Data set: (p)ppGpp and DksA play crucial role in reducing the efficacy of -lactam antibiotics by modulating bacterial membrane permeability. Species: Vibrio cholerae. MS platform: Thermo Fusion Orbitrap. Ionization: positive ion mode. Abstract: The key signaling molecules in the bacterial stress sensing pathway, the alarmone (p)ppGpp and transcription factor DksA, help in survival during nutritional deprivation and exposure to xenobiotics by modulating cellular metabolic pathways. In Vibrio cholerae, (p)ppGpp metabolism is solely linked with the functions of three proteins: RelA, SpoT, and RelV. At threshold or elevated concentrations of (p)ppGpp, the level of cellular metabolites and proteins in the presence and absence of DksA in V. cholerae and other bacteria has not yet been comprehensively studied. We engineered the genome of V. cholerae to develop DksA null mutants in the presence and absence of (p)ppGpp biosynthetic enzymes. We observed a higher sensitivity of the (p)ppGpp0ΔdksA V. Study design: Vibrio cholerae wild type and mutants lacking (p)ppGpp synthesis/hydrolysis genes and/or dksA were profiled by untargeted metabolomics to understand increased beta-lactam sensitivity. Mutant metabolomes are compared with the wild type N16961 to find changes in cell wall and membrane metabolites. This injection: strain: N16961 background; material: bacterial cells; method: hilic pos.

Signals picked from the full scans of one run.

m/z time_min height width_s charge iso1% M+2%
438.6314 0.13 5.4e3 11 - - -
770.3038 0.22 6.5e3 16 - - -
444.4050 0.22 5.7e3 18 - - -
427.3783 0.22 5.7e3 44 - - -
226.1802 0.25 6.3e3 16 - - -
425.6631 0.25 6.0e3 35 - - -
102.0340 0.25 6.0e3 20 - - -
968.2140 0.28 6.5e3 37 - - -
133.0860 0.28 6.4e3 12 - - -
764.3488 0.37 6.1e3 25 - - -
146.0812 0.37 5.5e3 35 - - -
224.7931 0.40 6.3e3 23 - - -
95.0605 0.40 5.5e3 16 - - -
892.4098 0.49 7.7e3 30 - - -
200.1838 0.49 6.8e3 41 - - -
973.1693 0.52 8.4e3 21 - - -
130.0863 0.52 6.2e3 18 - - -
511.1941 0.52 6.2e3 44 - - -
331.7618 0.52 6.1e3 43 - - -
865.5643 0.55 6.4e3 37 - - -
178.1226 0.55 5.5e3 41 - - -
567.5362 0.55 5.5e3 25 - - -
524.5433 0.55 5.4e3 34 - - -
976.1277 0.58 6.4e3 27 - - -
928.3527 0.61 6.7e3 35 - - -
302.9047 0.63 5.4e3 18 - - -
322.1803 0.66 7.0e3 18 - - -
578.3173 0.69 6.8e3 12 - - -
360.7353 0.69 5.6e3 16 - - -
663.4351 0.69 5.5e3 43 - - -
969.1749 0.72 7.0e3 37 - - -
682.4871 0.72 6.1e3 11 - - -
89.0598 0.72 5.8e3 27 - - -
629.4895 0.72 5.7e3 14 - - -
273.1099 0.72 5.6e3 35 - - -
290.2691 0.75 7.1e3 21 - - -
848.5537 0.75 5.9e3 16 - - -
448.5884 0.75 5.6e3 18 - - -
113.0598 0.75 5.5e3 21 - - -
433.2416 0.78 6.3e3 16 - - -
947.2848 0.78 5.5e3 9 - - -
189.0524 0.81 6.5e3 27 - - -
218.1540 0.81 5.6e3 39 - - -
663.4538 0.87 4.8e4 9 1 43 -
701.4099 0.87 1.4e4 16 - - -
508.3186 0.87 1.3e4 7 - - -
389.0950 0.90 7.7e4 7 - - -
583.3054 0.90 6.0e4 5 1 35 -
385.2720 0.90 2.3e4 12 - - -
452.3947 0.93 8.5e4 7 - - -
509.2546 0.93 8.2e4 7 - - -
496.4209 0.93 8.0e4 7 - - -
437.1972 0.93 6.5e4 7 - - -
576.3778 0.93 5.9e4 7 - - -
706.5384 0.93 5.6e4 5 - - -
652.4922 0.93 5.5e4 7 - - -
553.2809 0.93 5.3e4 7 - - -
548.3466 0.93 5.1e4 5 - - -
620.4040 0.93 4.7e4 5 - - -
540.4471 0.93 4.6e4 5 - - -
592.3726 0.93 3.7e4 7 - - -
661.4805 0.93 3.6e4 7 - - -
357.2402 0.93 3.4e4 7 - - -
708.5173 0.93 3.4e4 7 - - -
648.4603 0.93 1.4e4 7 - - -
762.5274 0.96 4.4e4 7 - - -
777.5387 0.96 3.6e4 7 - - -
589.5189 0.96 2.6e4 7 - - -
732.5184 0.96 2.4e4 7 - - -
693.4703 0.99 8.8e4 7 - - -
731.4263 0.99 8.6e4 9 1 41 -
577.5194 0.99 8.0e4 9 1 48 -
708.4813 0.99 6.6e4 7 1 42 -
495.4408 0.99 5.0e4 9 - - -
750.5277 0.99 4.1e4 7 - - -
706.5025 0.99 3.6e4 9 - - -
762.4594 0.99 2.3e4 7 - - -
771.4803 0.99 2.3e4 7 - - -
741.4666 0.99 1.9e4 7 - - -
573.4879 0.99 1.8e4 7 - - -
780.5383 0.99 1.6e4 7 - - -
733.4425 1.02 5.4e4 7 1 40 -
797.4135 1.02 4.4e4 7 1 49 -
683.4631 1.02 3.6e4 5 - - -
536.1655 1.02 3.5e4 7 - - -
795.3973 1.02 1.8e4 5 - - -
407.3015 1.07 8.6e4 7 - - -
664.4920 1.07 5.6e4 9 - - -
391.3427 1.07 4.7e4 9 - - -
350.3263 1.07 4.4e4 12 - - -
429.2438 1.07 4.3e4 7 - - -
347.3156 1.07 4.2e4 14 - - -
823.4285 1.07 2.6e4 7 - - -
499.2686 1.10 7.2e4 7 - - -
393.7473 1.10 6.6e4 7 - - -
291.1939 1.10 6.1e4 7 - - -
363.3103 1.10 5.8e4 5 - - -
455.7420 1.10 5.6e4 7 - - -
429.2967 1.10 5.4e4 10 - - -
591.3866 1.10 5.4e4 7 - - -
401.2671 1.10 5.2e4 10 - - -
353.1961 1.10 4.9e4 9 - - -
263.1278 1.10 4.6e4 9 - - -
299.1490 1.10 4.4e4 7 - - -
392.8302 1.10 4.2e4 7 - - -
453.0472 1.10 3.3e4 7 - - -
517.2793 1.13 8.7e4 9 - - -
279.1227 1.13 8.6e4 7 - - -
133.0648 1.13 8.4e4 7 - - -
431.7132 1.13 7.1e4 7 - - -
494.2530 1.13 6.6e4 7 - - -
105.8996 1.13 5.7e4 7 - - -
91.0543 1.13 4.3e4 7 - - -
528.2951 1.13 4.2e4 9 - - -
105.0700 1.13 3.8e4 7 - - -
502.2804 1.13 3.6e4 7 - - -
110.6285 1.13 3.3e4 7 - - -
400.2125 1.13 3.1e4 7 - - -
431.2075 1.16 5.4e4 12 - - -
551.1441 1.16 5.0e4 5 - - -
637.4661 1.16 3.8e4 18 - - -
471.3073 1.16 3.3e4 9 - - -
534.3068 1.16 3.1e4 5 - - -
339.2895 1.19 7.5e4 7 - - -
443.2773 1.19 7.0e4 7 - - -
429.1911 1.19 5.1e4 9 - - -
459.2495 1.19 4.6e4 11 - - -
297.1333 1.19 4.5e4 9 - - -
288.2532 1.19 4.4e4 5 - - -
681.4947 1.19 4.3e4 7 2 92 -
748.0354 1.19 3.7e4 5 - - -
770.0480 1.19 3.5e4 7 - - -
791.5601 1.19 2.2e4 7 2 86 -
447.2012 1.22 7.2e4 7 - - -
527.2041 1.22 6.4e4 7 - - -
469.1626 1.22 6.3e4 7 - - -
528.3297 1.22 3.7e4 7 - - -
578.0782 1.22 2.4e4 7 - - -
309.2271 1.22 1.9e4 7 - - -
457.2559 1.25 7.4e4 7 - - -
439.2456 1.25 5.5e4 7 - - -
139.9147 1.25 4.7e4 7 - - -
181.0282 1.25 3.8e4 11 - - -
464.2282 1.25 3.5e4 7 - - -
872.5473 1.25 3.2e4 5 - - -
244.1907 1.25 2.9e4 9 - - -
123.0805 1.25 2.6e4 12 - - -
289.1412 1.25 2.5e4 7 - - -
115.0754 1.25 1.4e4 14 - - -
359.1468 1.25 1.3e4 7 - - -
529.3845 1.28 7.8e4 7 - - -
403.1729 1.28 3.1e4 7 - - -
114.8939 1.28 2.6e4 7 - - -
775.5315 1.28 1.9e4 7 - - -
748.5126 1.31 7.8e4 9 - - -
300.2898 1.34 5.8e4 9 - - -
608.3930 1.34 4.5e4 7 - - -
746.4970 1.34 4.0e4 9 1 53 -
664.4931 1.34 3.9e4 9 - - -
318.1913 1.34 1.7e4 18 - - -
285.2423 1.37 8.7e4 9 - - -
337.1050 1.37 8.6e4 5 - - -
316.2847 1.37 8.3e4 7 - - -
732.5178 1.37 8.2e4 7 1 45 -
242.2843 1.37 8.0e4 5 - - -
376.3422 1.37 6.0e4 7 - - -
583.2555 1.37 5.4e4 7 - - -
585.3748 1.37 4.4e4 7 - - -
842.4941 1.37 3.9e4 7 - - -
393.2403 1.37 3.3e4 7 - - -
581.2395 1.40 8.6e4 7 1 28 -
476.2746 1.40 7.6e4 7 - - -
388.2540 1.40 7.0e4 7 - - -
274.5407 1.40 6.6e4 5 - - -
260.2586 1.40 6.1e4 7 - - -
556.2203 1.40 5.9e4 9 - - -
434.2672 1.40 5.6e4 7 - - -
442.2566 1.40 5.3e4 7 - - -
502.2906 1.40 4.8e4 7 - - -
512.2151 1.40 4.7e4 7 - - -
312.3260 1.40 4.1e4 7 - - -
432.2804 1.40 3.9e4 7 - - -
328.3212 1.40 3.8e4 9 - - -
300.2018 1.40 3.4e4 18 - - -
256.2635 1.40 3.3e4 7 - - -
514.2306 1.40 3.2e4 7 - - -
348.3109 1.40 2.9e4 5 - - -
520.3331 1.40 2.9e4 7 - - -
834.5488 1.40 2.8e4 7 - - -
428.2773 1.40 2.8e4 7 - - -
156.1383 1.40 2.4e4 11 - - -
316.1757 1.40 2.1e4 21 - - -
562.3433 1.40 1.5e4 7 - - -
165.0509 1.43 2.7e4 18 - - -
604.1372 1.43 2.5e4 5 - - -
215.2231 1.43 2.2e4 20 - - -
409.1834 1.43 1.2e4 14 - - -
181.0285 1.46 8.0e4 20 - - -
195.1227 1.46 6.2e4 16 - - -
233.0786 1.46 4.7e4 12 - - -
